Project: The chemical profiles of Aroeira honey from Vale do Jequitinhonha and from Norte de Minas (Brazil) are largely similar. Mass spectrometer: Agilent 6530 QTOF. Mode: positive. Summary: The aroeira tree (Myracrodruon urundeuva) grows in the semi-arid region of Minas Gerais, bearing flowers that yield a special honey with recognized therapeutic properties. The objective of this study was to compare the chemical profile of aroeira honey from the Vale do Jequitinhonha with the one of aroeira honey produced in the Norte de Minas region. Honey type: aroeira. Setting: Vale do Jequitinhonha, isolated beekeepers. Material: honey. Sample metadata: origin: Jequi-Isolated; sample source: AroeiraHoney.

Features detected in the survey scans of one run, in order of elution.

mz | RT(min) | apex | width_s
391.185 | 7.21 | 1.2e3 | 4
144.080 | 7.21 | 1.2e3 | 6
140.960 | 7.21 | 1.1e3 | 5
122.054 | 7.22 | 1.3e3 | 7
191.088 | 7.22 | 1.2e3 | 14
286.155 | 7.24 | 2.9e3 | 14
150.113 | 7.24 | 1.1e3 | 7
238.108 | 7.25 | 1.1e3 | 3
333.105 | 7.25 | 1.5e3 | 13
123.116 | 7.26 | 2.0e3 | 27
149.060 | 7.26 | 1.8e3 | 7
133.053 | 7.27 | 2.0e3 | 4
233.134 | 7.27 | 1.5e3 | 14
224.126 | 7.27 | 1.4e3 | 5
146.094 | 7.27 | 1.1e3 | 11
121.063 | 7.28 | 4.4e3 | 3
194.118 | 7.28 | 3.6e3 | 5
192.102 | 7.28 | 2.5e3 | 6
175.086 | 7.28 | 2.1e3 | 4
207.114 | 7.28 | 1.4e3 | 3
186.149 | 7.29 | 4.6e3 | 39
164.107 | 7.29 | 1.7e3 | 14
395.181 | 7.30 | 3.0e3 | 4
225.122 | 7.30 | 1.4e3 | 3
141.003 | 7.30 | 1.4e3 | 18
109.102 | 7.30 | 1.3e3 | 7
132.045 | 7.31 | 2.3e3 | 5
417.166 | 7.31 | 1.7e3 | 4
329.171 | 7.31 | 1.6e3 | 15
146.059 | 7.31 | 1.4e3 | 5
207.032 | 7.31 | 1.2e3 | 37
140.956 | 7.31 | 1.3e3 | 7
208.133 | 7.32 | 4.1e3 | 3
167.050 | 7.32 | 2.8e3 | 6
117.058 | 7.32 | 2.5e3 | 8
109.044 | 7.32 | 2.1e3 | 4
303.145 | 7.32 | 1.1e3 | 9
142.086 | 7.33 | 1.2e3 | 3
248.129 | 7.34 | 4.5e3 | 19
111.060 | 7.34 | 2.8e3 | 4
101.039 | 7.34 | 2.7e3 | 4
124.076 | 7.34 | 2.1e3 | 6
123.059 | 7.34 | 1.8e3 | 4
128.143 | 7.36 | 3.3e3 | 26
389.177 | 7.36 | 1.2e3 | 7
126.967 | 7.36 | 1.2e3 | 15
249.134 | 7.36 | 1.1e3 | 4
107.073 | 7.37 | 2.4e3 | 17
133.927 | 7.37 | 1.9e3 | 17
136.074 | 7.37 | 1.1e3 | 8
247.108 | 7.38 | 2.1e3 | 4
122.968 | 7.38 | 1.5e3 | 12
509.173 | 7.38 | 1.1e3 | 4
334.139 | 7.40 | 2.1e3 | 3
109.029 | 7.40 | 1.1e3 | 7
145.076 | 7.41 | 2.8e3 | 4
110.071 | 7.41 | 1.8e3 | 12
316.130 | 7.41 | 1.2e3 | 3
122.054 | 7.41 | 1.2e3 | 5
135.053 | 7.41 | 2.0e3 | 4
428.183 | 7.42 | 4.8e3 | 4
234.148 | 7.42 | 1.3e3 | 24
243.940 | 7.42 | 1.1e3 | 15
427.159 | 7.43 | 1.5e3 | 4
193.930 | 7.43 | 1.5e3 | 3
216.979 | 7.43 | 1.3e3 | 28
185.114 | 7.43 | 1.3e3 | 2
122.968 | 7.43 | 1.2e3 | 14
321.144 | 7.44 | 3.7e3 | 4
149.059 | 7.44 | 2.7e3 | 21
303.141 | 7.44 | 1.2e3 | 4
263.125 | 7.44 | 1.1e3 | 7
154.050 | 7.45 | 3.7e3 | 4
227.125 | 7.45 | 2.2e3 | 6
144.080 | 7.45 | 1.2e3 | 12
308.149 | 7.45 | 1.1e3 | 4
123.115 | 7.45 | 1.1e3 | 4
417.165 | 7.46 | 2.4e3 | 4
310.092 | 7.46 | 2.0e3 | 10
319.164 | 7.47 | 2.1e3 | 3
222.111 | 7.47 | 1.5e3 | 6
522.158 | 7.47 | 1.3e3 | 5
241.106 | 7.47 | 1.6e3 | 3
264.124 | 7.47 | 1.2e3 | 8
133.065 | 7.48 | 1.6e3 | 10
158.997 | 7.48 | 1.2e3 | 14
185.110 | 7.49 | 1.8e3 | 11
297.243 | 7.49 | 1.6e3 | 7
292.119 | 7.49 | 1.2e3 | 11
322.129 | 7.50 | 2.6e3 | 4
258.170 | 7.50 | 2.2e3 | 15
301.189 | 7.50 | 1.5e3 | 5
175.918 | 7.51 | 1.2e3 | 7
126.967 | 7.51 | 1.2e3 | 5
261.044 | 7.51 | 1.2e3 | 16
170.996 | 7.52 | 1.6e3 | 22
194.118 | 7.52 | 1.5e3 | 23
189.077 | 7.52 | 1.5e3 | 6
141.000 | 7.52 | 1.2e3 | 16
135.081 | 7.52 | 1.1e3 | 19
